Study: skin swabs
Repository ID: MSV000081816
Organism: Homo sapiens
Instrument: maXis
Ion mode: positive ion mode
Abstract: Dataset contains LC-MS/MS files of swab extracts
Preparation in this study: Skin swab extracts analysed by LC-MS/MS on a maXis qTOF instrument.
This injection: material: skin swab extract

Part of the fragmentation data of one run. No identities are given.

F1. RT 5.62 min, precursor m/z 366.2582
[89.063 85]
[91.054 100]
[107.071 149]
[158.077 109]
[161.130 89]
[223.122 92]
[284.225 127]
[327.197 109]
[328.274 148]
[335.256 88]
[350.266 93]
[358.289 96]
[358.307 125]
[366.263 999]

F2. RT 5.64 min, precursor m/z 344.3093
[97.102 113]
[153.127 106]
[171.121 107]
[177.158 125]
[195.118 104]
[240.236 169]
[241.244 112]
[278.286 370]
[298.220 115]
[308.293 999]
[309.292 427]
[325.234 145]
[326.303 428]
[327.167 117]

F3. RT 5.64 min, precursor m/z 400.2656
[107.067 45]
[133.096 65]
[151.095 151]
[151.148 48]
[152.098 44]
[241.201 44]
[282.229 40]
[319.283 75]
[320.315 999]
[321.318 243]
[325.238 46]
[382.201 40]

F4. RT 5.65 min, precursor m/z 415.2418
[89.058 41]
[107.069 999]
[187.025 474]
[189.022 47]
[275.257 769]
[276.259 161]
[355.214 582]
[356.215 64]

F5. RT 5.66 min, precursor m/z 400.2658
[89.057 47]
[133.105 54]
[173.098 75]
[175.144 53]
[191.127 66]
[192.061 59]
[245.196 46]
[275.253 113]
[283.165 45]
[320.314 999]
[321.319 234]
[398.313 41]

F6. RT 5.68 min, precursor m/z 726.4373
[107.069 382]
[187.026 153]
[275.257 725]
[276.259 141]
[292.283 999]
[293.285 166]
[297.236 68]
[355.214 671]
[356.218 135]
[357.207 54]
[372.241 338]
[373.243 95]

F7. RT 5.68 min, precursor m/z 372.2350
[107.068 509]
[187.025 221]
[268.262 46]
[275.257 999]
[276.261 135]
[292.287 108]
[293.207 41]
[315.189 45]
[355.217 236]

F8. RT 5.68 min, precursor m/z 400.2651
[89.058 66]
[133.085 114]
[151.096 456]
[319.283 999]
[320.287 196]

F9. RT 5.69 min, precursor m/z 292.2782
[107.070 930]
[127.069 235]
[141.088 203]
[149.095 181]
[165.163 340]
[173.130 235]
[175.114 373]
[177.125 268]
[187.148 275]
[235.130 358]
[255.205 188]
[258.193 409]
[275.257 999]
[290.281 181]

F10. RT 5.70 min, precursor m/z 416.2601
[133.085 42]
[151.096 173]
[319.283 999]
[320.287 221]
[336.311 146]

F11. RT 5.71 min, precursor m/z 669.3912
[89.058 215]
[133.085 213]
[153.171 124]
[187.109 246]
[263.147 179]
[315.199 999]
[316.197 375]
[317.208 237]
[319.227 314]
[319.293 626]
[320.281 240]
[399.259 135]
[421.222 141]
[613.200 142]

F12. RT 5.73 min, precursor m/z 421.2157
[341.265 999]
[342.269 196]
[421.222 110]

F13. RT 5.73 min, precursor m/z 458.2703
[133.085 62]
[151.095 133]
[319.284 999]
[320.287 169]
[363.311 301]
[380.338 67]

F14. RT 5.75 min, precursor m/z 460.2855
[89.059 42]
[133.084 73]
[195.122 117]
[319.284 91]
[363.309 999]
[364.313 205]
[380.336 157]

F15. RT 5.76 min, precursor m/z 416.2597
[151.095 112]
[319.283 999]
[320.288 196]
[336.312 116]

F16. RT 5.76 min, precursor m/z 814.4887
[98.061 94]
[319.284 999]
[320.287 160]
[321.286 128]
[329.192 91]
[336.310 919]
[337.305 114]
[385.292 233]
[399.239 230]
[416.270 270]
[417.231 175]
[417.270 212]
[418.225 91]
[421.230 142]

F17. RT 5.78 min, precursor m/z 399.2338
[89.058 135]
[133.085 130]
[151.095 369]
[257.248 48]
[319.283 999]
[320.286 219]
[321.285 57]

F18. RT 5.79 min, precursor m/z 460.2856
[133.085 64]
[195.122 110]
[363.309 999]
[364.313 244]
[380.337 179]

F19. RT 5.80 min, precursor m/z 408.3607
[119.091 85]
[179.107 72]
[187.154 57]
[201.113 66]
[231.163 64]
[348.270 39]
[363.311 352]
[364.281 51]
[364.421 18]
[375.272 39]
[388.241 67]
[395.290 35]
[405.022 15]
[408.366 999]

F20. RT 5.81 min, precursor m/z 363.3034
[85.098 78]
[89.059 458]
[133.085 582]
[151.093 94]
[169.192 112]
[177.111 247]
[195.121 999]
[195.158 41]
[196.124 83]
[197.125 46]
[257.247 143]

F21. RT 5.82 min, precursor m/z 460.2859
[133.085 47]
[195.123 109]
[363.310 999]
[364.314 178]
[380.337 174]

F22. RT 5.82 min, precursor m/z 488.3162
[89.059 45]
[133.085 70]
[177.113 46]
[239.148 174]
[363.310 66]
[407.336 999]
[408.363 460]
[409.370 123]

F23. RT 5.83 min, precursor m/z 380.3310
[89.061 78]
[95.084 58]
[133.083 281]
[159.063 59]
[177.107 81]
[192.070 56]
[195.125 484]
[257.245 73]
[298.235 64]
[319.227 187]
[319.260 100]
[339.160 50]
[363.309 999]
[364.308 147]

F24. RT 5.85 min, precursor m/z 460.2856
[195.119 75]
[363.310 999]
[364.309 183]
[380.335 181]
[381.338 71]

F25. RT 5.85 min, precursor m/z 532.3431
[407.337 73]
[452.394 999]
[453.395 272]

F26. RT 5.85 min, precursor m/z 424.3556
[89.059 120]
[97.101 48]
[107.090 40]
[133.085 96]
[151.096 59]
[239.163 66]
[240.146 42]
[258.225 40]
[270.243 64]
[407.337 999]
[408.335 244]
[421.327 42]
[422.318 63]
[424.362 201]

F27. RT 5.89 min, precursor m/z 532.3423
[133.086 76]
[407.338 55]
[451.361 256]
[452.392 999]
[453.396 220]
[454.398 46]

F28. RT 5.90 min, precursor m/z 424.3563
[84.091 42]
[89.060 53]
[133.085 160]
[177.111 98]
[221.143 71]
[239.148 70]
[301.263 52]
[407.337 999]
[408.340 259]

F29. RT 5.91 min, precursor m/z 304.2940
[91.053 480]
[92.060 63]
[123.114 66]
[212.236 999]
[213.239 72]

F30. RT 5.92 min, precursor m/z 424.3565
[85.099 65]
[89.059 91]
[133.082 169]
[177.110 70]
[182.120 78]
[239.145 109]
[313.248 77]
[321.300 76]
[322.315 59]
[371.169 58]
[407.336 999]
[408.341 260]
[409.330 87]
[415.795 96]

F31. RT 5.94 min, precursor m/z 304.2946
[91.052 66]
[193.112 18]
[201.167 23]
[212.236 207]
[213.160 14]
[215.135 13]
[240.227 28]
[241.241 19]
[256.206 13]
[257.223 35]
[259.213 17]
[287.209 17]
[302.271 13]
[304.299 999]

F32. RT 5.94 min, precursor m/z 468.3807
[89.059 244]
[133.087 205]
[177.115 114]
[213.220 56]
[239.153 61]
[273.243 61]
[283.178 209]
[301.276 63]
[327.202 55]
[385.285 138]
[386.301 104]
[451.362 999]
[452.367 405]
[453.364 69]

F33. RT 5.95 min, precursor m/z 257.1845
[89.058 156]
[160.087 121]
[169.097 117]
[170.109 135]
[187.111 391]
[210.132 144]
[220.208 162]
[224.152 701]
[227.142 999]
[228.152 304]
[239.179 334]
[239.214 188]
[240.182 213]
[242.161 194]

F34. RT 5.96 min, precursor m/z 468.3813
[89.061 88]
[133.084 229]
[177.110 97]
[191.142 48]
[257.243 77]
[258.250 43]
[283.175 87]
[327.203 50]
[386.291 74]
[451.362 999]
[452.363 394]
[453.364 47]
[468.386 384]

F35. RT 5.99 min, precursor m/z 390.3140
[212.237 69]
[240.231 999]
[241.234 194]
[362.325 69]

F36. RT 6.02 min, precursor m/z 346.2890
[212.234 53]
[240.231 999]
[241.233 106]
[318.300 41]
[346.293 400]

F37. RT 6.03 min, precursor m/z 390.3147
[212.234 97]
[240.231 999]
[241.237 103]
[362.331 52]

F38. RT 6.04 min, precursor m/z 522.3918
[212.237 41]
[240.230 999]
[241.235 82]
[478.373 125]
[522.396 591]

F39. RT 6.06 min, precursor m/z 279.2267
[83.087 214]
[93.066 246]
[95.083 999]
[123.116 198]
[137.129 371]
[138.130 228]
[149.137 182]
[163.147 157]
[173.131 214]
[177.132 157]
[182.120 236]
[223.173 151]
[254.244 168]
[277.212 182]

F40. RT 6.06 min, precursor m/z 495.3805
[89.058 48]
[254.245 999]
[255.250 424]
[327.200 50]
[492.388 172]
[493.391 146]
[495.386 160]

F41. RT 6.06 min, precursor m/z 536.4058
[254.245 999]
[255.250 202]
[536.414 308]

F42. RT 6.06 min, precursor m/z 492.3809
[254.246 999]
[255.250 175]
[492.388 250]

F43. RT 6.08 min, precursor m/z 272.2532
[136.112 12]
[149.130 13]
[207.205 19]
[211.176 13]
[211.208 12]
[219.210 25]
[235.210 14]
[253.220 15]
[254.245 42]
[255.228 118]
[256.230 19]
[256.255 11]
[270.319 13]
[272.256 999]

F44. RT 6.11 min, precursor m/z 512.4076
[89.059 108]
[121.060 70]
[133.084 76]
[233.186 70]
[277.210 67]
[326.117 84]
[403.233 70]
[429.316 693]
[430.316 373]
[451.368 114]
[455.300 73]
[495.386 905]
[496.393 205]
[512.412 999]

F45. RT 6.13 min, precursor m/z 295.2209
[99.080 76]
[111.078 51]
[125.093 53]
[133.098 47]
[135.115 69]
[147.119 46]
[151.109 74]
[161.132 69]
[177.125 52]
[179.141 180]
[185.129 60]
[241.191 88]
[277.216 999]
[278.219 191]

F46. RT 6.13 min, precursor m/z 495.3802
[89.057 360]
[95.086 129]
[133.085 524]
[147.105 140]
[159.118 143]
[177.110 239]
[195.120 194]
[215.177 142]
[257.241 126]
[301.272 219]
[329.209 125]
[451.362 148]
[493.315 384]
[495.386 999]

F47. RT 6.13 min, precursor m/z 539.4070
[87.044 164]
[89.055 170]
[133.085 999]
[175.131 144]
[177.112 313]
[205.143 167]
[230.223 155]
[254.247 146]
[257.249 450]
[265.165 128]
[273.240 214]
[283.175 167]
[371.223 235]
[537.339 472]

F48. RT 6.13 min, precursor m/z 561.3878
[141.089 14]
[177.114 17]
[182.055 16]
[187.128 14]
[191.131 24]
[201.169 14]
[221.138 16]
[311.211 16]
[322.818 15]
[439.938 15]
[558.440 27]
[559.303 17]
[559.382 36]
[561.394 999]

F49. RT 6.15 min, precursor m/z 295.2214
[99.082 49]
[107.086 45]
[151.111 145]
[161.137 41]
[277.217 999]
[278.219 106]
[279.220 52]
[295.223 85]

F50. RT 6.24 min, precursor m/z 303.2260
[109.101 96]
[123.115 117]
[125.130 103]
[133.098 72]
[147.114 121]
[179.104 68]
[193.120 390]
[201.164 130]
[205.125 70]
[219.136 79]
[257.226 270]
[258.228 75]
[285.228 71]
[303.230 999]

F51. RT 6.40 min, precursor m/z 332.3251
[91.052 76]
[240.267 185]
[241.270 21]
[332.329 999]

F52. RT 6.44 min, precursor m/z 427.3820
[309.278 536]
[310.279 96]
[324.325 999]
[325.329 174]
[427.388 205]

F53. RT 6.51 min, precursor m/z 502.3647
[89.057 69]
[121.064 138]
[133.084 289]
[165.090 93]
[177.112 97]
[209.117 81]
[247.204 199]
[291.233 164]
[292.230 44]
[359.205 277]
[360.207 44]
[421.348 86]
[485.347 999]
[486.349 325]

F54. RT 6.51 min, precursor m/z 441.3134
[89.057 62]
[121.064 128]
[127.146 46]
[133.085 188]
[165.090 138]
[177.112 55]
[209.116 54]
[227.126 51]
[247.205 99]
[271.151 63]
[291.231 106]
[315.178 999]
[316.183 174]
[441.320 601]

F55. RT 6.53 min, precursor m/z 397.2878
[111.117 44]
[121.065 56]
[133.084 124]
[271.152 627]
[272.157 140]
[309.277 999]
[310.282 227]

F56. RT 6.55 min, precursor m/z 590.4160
[89.060 156]
[133.086 208]
[147.077 71]
[165.092 109]
[177.114 63]
[209.120 64]
[221.132 69]
[247.205 273]
[291.231 264]
[292.234 85]
[447.261 115]
[512.417 64]
[573.399 999]
[574.407 216]

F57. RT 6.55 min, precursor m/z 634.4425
[87.042 34]
[133.085 122]
[165.092 39]
[177.112 82]
[209.111 38]
[247.202 93]
[291.230 74]
[292.229 45]
[395.182 33]
[491.281 30]
[617.430 118]
[618.429 66]
[632.439 26]
[634.452 999]

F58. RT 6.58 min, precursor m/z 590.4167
[121.063 60]
[134.088 58]
[165.091 150]
[177.114 60]
[247.207 122]
[281.248 55]
[282.121 47]
[291.232 153]
[335.254 95]
[447.258 103]
[448.260 46]
[573.396 416]
[574.406 127]
[590.423 999]

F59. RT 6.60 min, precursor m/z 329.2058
[99.079 84]
[171.089 98]
[187.110 656]
[194.104 81]
[213.131 108]
[217.198 83]
[227.144 106]
[228.143 114]
[251.188 108]
[257.193 107]
[269.185 331]
[299.235 98]
[310.321 102]
[329.210 999]

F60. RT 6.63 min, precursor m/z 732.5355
[177.112 171]
[205.138 214]
[235.116 165]
[257.250 171]
[261.214 165]
[265.163 216]
[442.168 210]
[557.288 202]
[606.422 181]
[651.416 189]
[671.498 270]
[730.476 191]
[730.542 194]
[732.541 999]

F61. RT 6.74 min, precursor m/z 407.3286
[177.114 66]
[195.122 54]
[239.146 55]
[325.270 999]
[326.272 197]
[405.227 71]

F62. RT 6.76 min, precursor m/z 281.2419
[84.089 315]
[99.115 363]
[105.066 257]
[134.105 254]
[135.115 270]
[155.101 297]
[161.129 409]
[163.147 460]
[197.149 272]
[217.196 257]
[245.224 999]
[247.239 379]
[263.239 427]
[264.249 312]

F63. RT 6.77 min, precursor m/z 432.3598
[89.060 88]
[194.139 61]
[282.277 999]
[283.281 172]
[348.314 49]
[377.280 42]
[430.318 76]

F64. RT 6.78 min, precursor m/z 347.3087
[89.058 280]
[133.085 220]
[151.095 999]
[152.098 113]

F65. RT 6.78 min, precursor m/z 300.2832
[83.049 168]
[135.116 159]
[137.134 159]
[164.152 155]
[171.143 162]
[174.135 158]
[193.158 156]
[225.188 149]
[245.223 231]
[263.236 631]
[281.249 291]
[282.279 159]
[283.260 999]
[284.268 222]

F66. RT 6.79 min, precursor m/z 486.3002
[133.086 43]
[151.095 124]
[347.314 999]
[348.317 230]

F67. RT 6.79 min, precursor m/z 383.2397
[107.068 999]
[157.099 409]
[187.025 342]
[209.131 309]
[211.155 206]
[213.166 256]
[239.172 248]
[239.247 216]
[303.286 357]
[323.282 220]
[363.301 798]
[364.308 426]
[365.310 416]
[365.337 309]

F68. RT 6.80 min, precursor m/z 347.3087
[89.058 411]
[113.129 48]
[133.085 221]
[151.095 999]
[152.095 45]
[197.223 65]
[347.313 531]

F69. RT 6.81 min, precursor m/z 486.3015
[133.084 63]
[151.095 173]
[347.315 999]
[348.317 248]

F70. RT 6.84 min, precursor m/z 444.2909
[98.098 49]
[119.083 58]
[133.088 51]
[151.095 240]
[188.128 99]
[231.867 56]
[303.232 57]
[309.277 157]
[311.277 65]
[347.313 999]
[348.321 207]
[349.318 93]
[364.343 200]
[442.384 391]

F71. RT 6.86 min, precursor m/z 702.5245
[89.059 241]
[133.086 999]
[177.112 257]
[185.156 102]
[239.141 86]
[335.258 93]
[354.221 98]
[413.318 240]
[414.330 261]
[459.275 401]
[503.305 557]
[504.303 89]
[685.505 128]
[700.517 129]

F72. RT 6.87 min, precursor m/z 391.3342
[85.101 79]
[89.057 469]
[91.045 61]
[99.081 68]
[107.070 140]
[113.136 59]
[133.083 749]
[151.097 133]
[177.110 250]
[195.124 999]
[196.127 199]
[197.224 88]
[273.164 59]
[285.275 197]

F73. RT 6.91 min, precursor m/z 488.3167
[133.085 78]
[195.122 94]
[391.339 999]
[392.343 261]
[408.366 139]
[409.370 78]

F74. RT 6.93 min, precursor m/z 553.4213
[233.063 45]
[297.203 44]
[298.344 45]
[299.349 48]
[327.199 61]
[371.225 315]
[372.232 65]
[413.320 338]
[414.324 65]
[473.326 253]
[474.331 60]
[493.281 75]
[550.625 999]
[551.627 739]

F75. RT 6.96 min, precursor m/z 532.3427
[89.059 79]
[133.085 112]
[177.112 70]
[239.148 159]
[296.295 135]
[391.347 68]
[435.368 999]
[436.369 204]
[452.393 780]
[453.399 168]
[457.353 103]

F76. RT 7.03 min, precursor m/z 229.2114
[89.056 33]
[95.081 38]
[103.074 87]
[107.076 25]
[109.103 46]
[117.086 32]
[121.085 25]
[139.112 35]
[173.152 27]
[191.182 48]
[209.191 47]
[229.215 999]

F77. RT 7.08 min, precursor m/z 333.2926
[85.098 61]
[87.036 44]
[89.058 310]
[107.068 55]
[111.078 51]
[119.086 50]
[127.144 61]
[133.087 130]
[151.095 999]
[152.101 92]
[175.153 64]
[271.266 53]

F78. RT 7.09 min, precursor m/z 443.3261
[104.075 125]
[133.088 192]
[146.972 118]
[177.112 178]
[188.125 999]
[189.129 130]
[190.128 130]
[197.134 158]
[220.176 141]
[227.118 166]
[255.173 163]
[315.172 127]
[344.170 188]
[354.172 139]

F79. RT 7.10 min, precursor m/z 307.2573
[93.069 315]
[95.086 970]
[105.069 295]
[109.101 323]
[111.078 274]
[121.097 237]
[123.119 238]
[137.131 638]
[151.145 237]
[155.106 315]
[161.132 310]
[191.138 354]
[243.212 822]
[261.225 999]

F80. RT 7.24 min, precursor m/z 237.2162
[89.062 70]
[95.083 115]
[97.062 126]
[97.102 78]
[123.114 59]
[125.089 89]
[127.106 77]
[135.114 73]
[154.940 62]
[163.146 127]
[179.067 60]
[198.134 68]
[219.206 135]
[237.220 999]

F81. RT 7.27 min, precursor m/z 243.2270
[85.099 40]
[95.085 43]
[99.123 74]
[101.058 41]
[103.078 85]
[109.098 108]
[111.111 42]
[117.090 52]
[123.146 47]
[131.100 52]
[135.124 43]
[187.174 58]
[201.178 34]
[243.231 999]

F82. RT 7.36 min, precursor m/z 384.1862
[122.144 140]
[157.099 113]
[214.021 142]
[215.070 111]
[241.183 168]
[252.179 109]
[272.070 423]
[277.922 111]
[299.272 109]
[323.313 171]
[348.356 157]
[364.292 162]
[366.373 999]
[367.389 241]

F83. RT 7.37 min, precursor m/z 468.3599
[86.058 47]
[86.094 49]
[187.151 47]
[188.127 999]
[189.132 266]
[206.139 125]
[235.204 52]
[434.272 42]
[449.288 44]
[450.356 71]
[451.357 42]
[452.363 42]
[466.407 62]
[468.364 822]

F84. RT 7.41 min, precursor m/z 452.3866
[133.085 129]
[177.110 95]
[239.148 163]
[391.339 121]
[435.364 999]
[436.372 230]
[437.374 42]
[452.389 184]

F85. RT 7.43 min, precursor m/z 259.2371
[133.101 53]
[135.116 87]
[177.163 999]
[178.166 101]
[189.163 560]
[190.168 58]
[259.240 801]

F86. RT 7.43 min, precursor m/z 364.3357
[87.042 49]
[89.059 146]
[107.069 48]
[133.086 81]
[151.094 571]
[259.241 55]
[303.286 139]
[347.277 55]
[347.312 999]
[348.315 212]

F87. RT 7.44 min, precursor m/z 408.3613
[133.084 71]
[151.097 53]
[172.138 50]
[195.124 58]
[196.125 47]
[347.314 138]
[348.320 108]
[391.341 999]
[391.405 40]
[392.343 332]
[393.351 51]

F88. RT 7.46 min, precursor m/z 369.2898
[83.083 729]
[90.055 999]
[116.067 614]
[203.184 843]
[226.103 557]
[263.239 614]
[270.109 524]
[293.280 532]
[299.269 532]
[324.306 655]
[327.223 532]
[344.166 540]
[355.260 761]
[367.267 983]

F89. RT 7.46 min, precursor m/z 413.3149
[105.072 202]
[107.082 244]
[173.134 265]
[175.143 655]
[176.150 237]
[189.164 278]
[190.166 329]
[203.176 622]
[204.122 202]
[204.187 358]
[269.171 248]
[393.350 333]
[394.349 280]
[411.365 999]

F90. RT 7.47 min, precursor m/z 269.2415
[95.084 147]
[97.065 143]
[111.115 143]
[115.070 163]
[125.095 182]
[135.116 212]
[181.151 137]
[185.152 202]
[195.177 173]
[233.225 556]
[234.223 188]
[251.234 999]
[252.240 254]
[269.239 231]

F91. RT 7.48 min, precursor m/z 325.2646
[95.084 114]
[111.084 113]
[121.098 90]
[135.113 115]
[157.005 23]
[157.186 23]
[232.083 97]
[267.171 101]
[277.907 61]
[278.219 159]
[282.304 78]
[321.157 98]
[321.293 98]
[325.267 999]
